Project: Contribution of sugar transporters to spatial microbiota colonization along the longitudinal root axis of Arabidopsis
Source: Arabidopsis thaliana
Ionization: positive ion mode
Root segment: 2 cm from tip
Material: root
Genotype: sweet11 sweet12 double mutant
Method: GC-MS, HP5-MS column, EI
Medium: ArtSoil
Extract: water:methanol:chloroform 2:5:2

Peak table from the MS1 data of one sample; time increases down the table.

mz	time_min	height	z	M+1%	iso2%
275.1	12.92	8.5e3	1	29	-
145.0	12.92	2.5e3	-	-	-
89.0	12.92	1.8e3	-	-	-
244.1	12.92	1.8e3	-	-	-
245.0	12.92	1.6e3	-	-	-
203.0	12.92	1.6e3	-	-	-
243.0	12.92	1.2e3	-	-	-
272.1	12.92	2.2e3	-	-	-
82.0	12.95	1.9e3	-	-	-
305.0	12.95	1.3e3	-	-	-
96.0	12.96	2.4e3	-	-	-
81.0	12.96	2.1e3	-	-	-
125.1	12.96	1.5e3	-	-	-
138.1	12.96	1.4e3	-	-	-
321.1	12.96	3.4e3	1	31	14
179.1	12.96	2.4e3	-	-	-
180.1	12.96	2.3e3	-	-	-
111.0	12.96	2.3e3	-	-	-
231.1	12.96	2.2e3	-	-	-
151.0	12.96	1.6e3	-	-	-
161.0	12.96	1.6e3	-	-	-
160.1	12.96	6.5e3	-	-	-
123.1	12.96	3.3e3	-	-	-
83.0	12.96	3.3e3	-	-	-
137.0	12.96	3.0e3	-	-	-
102.0	12.96	2.7e3	-	-	-
109.1	12.96	2.3e3	-	-	-
157.0	12.96	1.7e3	-	-	-
278.1	12.96	1.7e3	-	-	-
124.1	12.96	1.5e3	-	-	-
143.0	12.96	1.4e3	-	-	-
190.0	12.96	1.2e3	-	-	-
258.1	12.96	1.1e3	-	-	-
233.0	12.96	1.1e3	-	-	-
156.1	12.97	7.6e3	-	-	-
189.0	12.97	3.9e3	-	-	-
230.1	12.97	2.6e3	-	-	-
362.2	12.97	2.3e3	-	-	-
95.0	12.97	2.0e3	-	-	-
66.9	12.97	1.8e3	-	-	-
